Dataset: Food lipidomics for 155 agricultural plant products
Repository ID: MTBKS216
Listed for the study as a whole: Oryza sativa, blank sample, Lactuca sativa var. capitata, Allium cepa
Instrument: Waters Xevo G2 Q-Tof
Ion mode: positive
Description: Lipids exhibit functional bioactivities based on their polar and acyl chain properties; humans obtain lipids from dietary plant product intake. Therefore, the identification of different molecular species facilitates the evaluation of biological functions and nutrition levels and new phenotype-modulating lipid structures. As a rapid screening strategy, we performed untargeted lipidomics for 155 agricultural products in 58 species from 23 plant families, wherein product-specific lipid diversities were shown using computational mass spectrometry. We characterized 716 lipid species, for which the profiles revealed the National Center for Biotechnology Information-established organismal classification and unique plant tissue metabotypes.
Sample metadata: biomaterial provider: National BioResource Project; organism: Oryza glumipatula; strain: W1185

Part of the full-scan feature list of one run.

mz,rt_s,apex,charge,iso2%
244.155,164,1.1e3,-,-
387.144,164,1.1e3,-,-
215.131,164,6.1e2,-,-
274.172,164,1.2e3,-,-
199.104,164,9.1e2,-,-
234.133,164,8.2e2,-,-
385.354,164,7.8e2,-,-
185.080,164,7.2e2,-,-
241.141,164,6.4e2,-,-
169.122,164,6.0e2,-,-
271.276,165,1.2e3,-,-
241.148,165,1.2e3,-,-
195.135,165,9.4e2,-,-
187.106,165,7.0e2,-,-
445.104,165,6.8e2,-,-
237.185,165,6.3e2,-,-
243.128,165,6.3e2,-,-
255.195,165,6.1e2,-,-
190.958,165,1.6e3,-,-
309.277,165,1.3e3,-,-
338.341,165,1.2e3,-,-
394.220,165,1.1e3,-,-
185.118,165,9.9e2,-,-
319.196,165,9.8e2,-,-
389.146,165,8.8e2,-,-
267.161,165,7.0e2,-,-
269.137,165,6.3e2,-,-
394.209,165,6.1e2,-,-
209.118,166,1.1e3,-,-
256.218,166,9.9e2,-,-
125.096,166,9.0e2,-,-
243.123,166,8.5e2,-,-
251.186,166,1.1e3,-,-
210.185,166,9.7e2,-,-
107.083,166,9.5e2,-,-
253.176,166,7.7e2,-,-
295.190,166,6.6e2,-,-
272.150,166,6.0e2,-,-
149.133,167,1.5e3,-,-
167.106,167,1.5e3,-,-
288.180,167,1.2e3,-,-
271.227,167,1.1e3,-,-
147.118,167,1.0e3,-,-
111.080,167,1.0e3,-,-
250.180,167,9.6e2,-,-
121.103,167,8.8e2,-,-
107.087,167,8.2e2,-,-
229.110,167,8.2e2,-,-
199.098,167,7.9e2,-,-
127.075,167,7.9e2,-,-
311.296,167,7.0e2,-,-
123.116,167,6.8e2,-,-
143.074,167,6.3e2,-,-
113.061,167,6.2e2,-,-
269.172,167,6.2e2,-,-
257.138,167,6.0e2,-,-
400.383,168,1.1e3,-,-
255.161,168,9.7e2,-,-
208.170,168,9.7e2,-,-
363.257,168,7.0e2,-,-
181.162,168,6.0e2,-,-
166.960,169,6.6e2,-,-
121.121,169,1.1e3,-,-
115.078,169,9.1e2,-,-
239.162,170,8.4e2,-,-
245.141,170,8.1e2,-,-
246.176,170,7.2e2,-,-
203.128,170,7.0e2,-,-
318.189,170,6.5e2,-,-
262.167,170,7.1e2,-,-
213.116,170,1.1e3,-,-
271.155,170,7.2e2,-,-
297.171,170,6.6e2,-,-
255.118,170,6.3e2,-,-
190.956,171,1.7e3,-,-
274.165,171,9.8e2,-,-
169.124,171,7.2e2,-,-
139.053,171,1.2e3,-,-
155.107,171,1.3e3,-,-
260.150,171,1.1e3,-,-
179.110,171,8.4e2,-,-
151.097,171,8.1e2,-,-
241.143,171,6.5e2,-,-
523.356,171,6.0e2,-,-
267.161,172,6.2e2,-,-
211.131,172,1.7e3,-,-
384.345,172,1.7e3,-,-
199.101,172,8.7e2,-,-
251.128,172,6.9e2,-,-
171.147,172,1.0e3,-,-
339.343,172,6.9e2,-,-
139.076,172,1.1e3,-,-
137.095,172,9.7e2,-,-
274.166,172,8.4e2,-,-
119.091,172,7.6e2,-,-
229.145,173,1.4e3,-,-
123.081,173,1.3e3,-,-
239.129,173,9.9e2,-,-
269.136,173,9.1e2,-,-
518.406,173,8.0e2,-,-
185.084,173,6.4e2,-,-
197.115,173,7.7e2,-,-
211.096,173,9.9e2,-,-
245.142,173,8.3e2,-,-
130.159,173,6.3e2,-,-
251.187,174,8.7e2,-,-
283.155,174,7.0e2,-,-
187.097,174,6.8e2,-,-
190.960,174,1.2e3,-,-
260.153,174,7.6e2,-,-
225.145,174,6.2e2,-,-
226.182,175,1.8e3,-,-
107.086,175,8.4e2,-,-
155.112,175,6.5e2,-,-
175.150,176,1.7e3,-,-
227.195,176,9.3e2,-,-
151.150,176,6.6e2,-,-
188.958,177,1.4e3,-,-
139.048,177,1.2e3,-,-
137.099,177,8.3e2,-,-
121.104,177,6.5e2,-,-
306.279,178,1.6e3,-,-
199.096,178,1.2e3,-,-
195.138,178,9.9e2,-,-
260.144,178,8.4e2,-,-
244.157,179,7.8e2,-,-
257.138,179,6.6e2,-,-
225.112,179,1.2e3,-,-
246.173,179,1.0e3,-,-
157.125,179,7.6e2,-,-
245.138,179,9.6e2,-,-
338.342,179,6.8e2,-,-
269.137,180,7.3e2,-,-
199.170,180,6.4e2,-,-
237.181,180,6.2e2,-,-
409.312,180,1.6e3,-,-
190.959,180,1.4e3,-,-
197.153,180,1.0e3,-,-
197.118,180,9.6e2,-,-
151.101,180,9.0e2,-,-
193.123,180,8.5e2,-,-
215.125,180,6.4e2,-,-
195.103,180,8.4e2,-,-
243.123,180,8.1e2,-,-
153.091,180,7.7e2,-,-
295.219,180,6.7e2,-,-
271.155,180,6.4e2,-,-
169.125,180,6.3e2,-,-
181.084,180,6.2e2,-,-
144.983,180,1.1e3,-,-
457.335,180,1.1e3,-,-
283.263,180,7.1e2,-,-
229.183,181,1.5e3,-,-
457.328,181,1.4e3,-,-
267.151,181,1.1e3,-,-
115.076,181,8.2e2,-,-
182.191,181,6.1e2,-,-
479.311,181,1.1e3,-,-
318.191,181,9.5e2,-,-
262.166,181,7.9e2,-,-
221.117,182,6.9e2,-,-
257.142,182,6.0e2,-,-
251.185,182,1.2e3,-,-
188.963,182,1.1e3,-,-
383.316,182,1.7e3,-,-
269.247,182,8.5e2,-,-
401.336,182,7.5e2,-,-
193.124,182,7.5e2,-,-
432.371,182,6.4e2,-,-
293.180,182,6.1e2,-,-
181.123,182,6.9e2,-,-
165.090,182,6.7e2,-,-
123.082,183,1.1e3,-,-
269.175,183,7.7e2,-,-
241.144,183,7.6e2,-,-
139.112,183,7.5e2,-,-
260.152,183,1.2e3,-,-
409.315,183,9.5e2,-,-
251.161,183,6.4e2,-,-
245.143,183,6.3e2,-,-
229.182,183,1.7e3,-,-
502.410,183,1.1e3,1,-
253.146,183,8.7e2,-,-
255.196,183,7.2e2,-,-
255.158,183,1.2e3,-,-
376.343,183,9.9e2,-,-
267.142,183,9.5e2,-,-
341.303,183,8.7e2,-,-
571.388,183,7.4e2,-,-
197.122,184,9.7e2,-,-
187.097,184,7.5e2,-,-
384.346,184,1.3e3,-,-
213.112,184,1.2e3,-,-
119.089,184,1.1e3,-,-
239.128,184,8.1e2,-,-
228.131,184,7.2e2,-,-
566.434,184,6.9e2,-,-
185.083,184,6.8e2,-,-
193.142,184,6.7e2,-,-
171.103,184,1.2e3,-,-
129.099,184,8.2e2,-,-
383.325,184,8.0e2,-,-
272.154,184,7.6e2,-,-
163.133,184,6.3e2,-,-
188.958,185,1.7e3,-,-
129.103,185,1.1e3,-,-
225.114,185,1.0e3,-,-
300.289,185,9.7e2,-,-
130.158,185,6.7e2,-,-
595.501,185,5.9e2,-,-
155.108,185,1.8e3,-,-
305.243,185,8.1e2,-,-
179.107,185,7.6e2,-,-
237.147,185,7.3e2,-,-
185.076,185,7.2e2,-,-
141.094,185,7.2e2,-,-
246.174,185,6.5e2,-,-
167.107,186,1.0e3,-,-
241.147,186,9.5e2,-,-
302.194,186,7.5e2,-,-
255.126,186,7.4e2,-,-
195.138,186,6.5e2,-,-
271.156,186,6.5e2,-,-
157.088,186,9.7e2,-,-
311.299,186,7.7e2,-,-
284.291,186,7.5e2,-,-
111.081,186,7.4e2,-,-
173.078,186,6.8e2,-,-
185.082,186,6.4e2,-,-
229.145,186,1.1e3,-,-
213.149,186,1.0e3,-,-
419.317,186,7.7e2,-,-
241.107,186,6.6e2,-,-
262.165,186,6.4e2,-,-
253.182,186,6.2e2,-,-
257.143,186,5.9e2,-,-
483.359,187,9.4e2,-,-
371.315,187,8.5e2,-,-
215.128,187,7.7e2,-,-
146.978,188,9.0e2,-,-
244.154,188,7.9e2,-,-
283.154,188,7.5e2,-,-
195.122,188,6.6e2,-,-
205.086,189,1.1e3,-,-
338.335,189,9.6e2,-,-
274.165,189,7.8e2,-,-
337.333,189,7.2e2,-,-
157.085,190,9.8e2,-,-
288.187,190,7.2e2,-,-
213.115,190,1.1e3,-,-
121.123,190,1.0e3,-,-
195.139,190,6.3e2,-,-
451.358,191,8.7e2,-,-
325.308,191,8.2e2,-,-
209.081,191,1.6e3,-,-
423.331,191,1.4e3,-,-
814.542,192,1.4e3,-,-
139.045,192,9.1e2,-,-
260.151,192,6.9e2,-,-
197.115,193,1.3e3,-,-
394.285,193,1.1e3,-,-
181.085,193,8.6e2,-,-
464.379,193,7.1e2,-,-
269.138,193,6.5e2,-,-
227.196,193,6.3e2,-,-
450.349,194,1.7e3,-,-
253.147,194,1.2e3,-,-
392.226,194,8.1e2,-,-
251.128,194,6.1e2,-,-
205.083,195,9.2e2,-,-
163.134,195,6.3e2,-,-
388.343,195,1.4e3,-,-
478.350,195,1.0e3,-,-
209.118,195,8.0e2,-,-
239.124,195,6.8e2,-,-
187.099,195,6.7e2,-,-
419.316,196,9.8e2,-,-
524.385,196,8.6e2,-,-
197.116,196,7.3e2,-,-
193.143,196,6.5e2,-,-
269.243,196,8.0e2,-,-
469.425,196,7.4e2,-,-
229.108,196,6.7e2,-,-
179.108,197,9.8e2,-,-
171.149,197,9.3e2,-,-
425.376,197,9.0e2,-,-
151.097,197,7.4e2,-,-
137.097,197,6.3e2,-,-
225.151,197,6.2e2,-,-
205.087,197,1.2e3,-,-
169.124,197,8.4e2,-,-
311.290,197,7.7e2,-,-
293.182,197,6.6e2,-,-
129.100,198,1.6e3,-,-
211.098,198,9.4e2,-,-
774.568,199,1.2e3,1,-
201.111,200,1.1e3,-,-
423.326,200,8.3e2,-,-
141.090,200,7.1e2,-,-
790.564,200,1.6e3,-,-
139.048,200,1.0e3,-,-
384.348,200,7.0e2,-,-
239.129,200,6.1e2,-,-
171.153,201,8.7e2,-,-
293.175,201,6.9e2,-,-
260.157,201,6.7e2,-,-
193.121,201,5.9e2,-,-
601.380,201,1.3e3,-,-
445.374,202,1.3e3,-,-
405.296,202,1.2e3,-,-
253.145,202,9.8e2,-,-
255.201,202,8.1e2,-,-
602.393,202,8.0e2,-,-
288.182,202,7.1e2,-,-
816.575,202,1.3e3,1,-
267.160,202,7.9e2,-,-
241.141,202,6.7e2,-,-
253.184,202,6.0e2,-,-
413.268,203,1.5e3,-,-
800.573,203,1.2e3,-,-
802.588,203,1.0e3,-,-
799.560,203,8.2e2,-,-
241.146,203,6.2e2,-,-
395.368,203,1.9e3,-,-
312.332,203,1.7e3,-,-
243.120,203,9.6e2,-,-
384.353,203,8.6e2,-,-
185.117,203,8.2e2,-,-
246.170,203,7.6e2,-,-
195.134,203,7.6e2,-,-
817.556,203,7.5e2,-,-
255.157,203,7.4e2,-,-
610.495,203,6.2e2,-,-
775.558,203,6.0e2,-,-
446.368,204,9.7e2,-,-
223.175,204,8.4e2,-,-
213.147,204,7.9e2,-,-
280.163,204,6.4e2,-,-
201.114,204,5.9e2,-,-
798.568,205,1.3e3,-,-
251.185,205,1.1e3,-,-
594.459,205,8.7e2,-,-
267.149,205,8.2e2,-,-
244.155,205,7.0e2,-,-
269.140,205,6.9e2,-,-
803.589,205,6.2e2,-,-
265.146,207,8.6e2,-,-
776.582,207,8.6e2,-,-
285.166,208,7.0e2,-,-
596.473,210,1.3e3,-,-
229.147,210,1.0e3,-,-
195.140,210,7.0e2,-,-
407.366,211,1.3e3,-,-
121.124,211,1.1e3,-,-
464.370,211,1.0e3,-,-
477.368,212,1.5e3,-,-
251.190,212,1.1e3,-,-
478.375,212,8.8e2,-,-
139.077,212,7.4e2,-,-
139.042,212,7.2e2,-,-
225.149,214,1.0e3,-,-
436.352,214,8.1e2,-,-
425.382,215,1.8e3,-,-
205.084,215,9.2e2,-,-
139.048,215,8.3e2,-,-
239.129,215,7.6e2,-,-
183.103,216,1.6e3,-,-
568.431,216,1.3e3,-,-
450.355,216,1.2e3,-,-
213.111,217,9.6e2,-,-
800.563,217,7.9e2,-,-
215.129,217,6.9e2,-,-
596.509,217,6.8e2,-,-
229.201,217,6.0e2,-,-
251.185,217,1.1e3,-,-
127.077,217,8.1e2,-,-
199.175,217,6.7e2,-,-
205.087,218,1.5e3,-,-
393.290,218,9.8e2,-,-
179.112,218,6.9e2,-,-
246.174,218,6.5e2,-,-
262.162,218,6.4e2,-,-
445.367,219,1.1e3,-,-
255.162,219,9.5e2,-,-
213.116,220,9.6e2,-,-
171.099,221,1.1e3,-,-
371.307,221,1.1e3,-,-
478.364,221,9.8e2,-,-
155.107,222,1.0e3,-,-
167.108,222,8.6e2,-,-
213.150,222,8.2e2,-,-
269.246,222,7.8e2,-,-
489.400,222,7.6e2,-,-
193.150,222,7.2e2,-,-
429.237,222,7.0e2,-,-
155.110,223,1.3e3,-,-
280.160,223,8.6e2,-,-
421.324,223,1.5e3,-,-
188.960,223,1.5e3,-,-
129.104,223,1.2e3,-,-
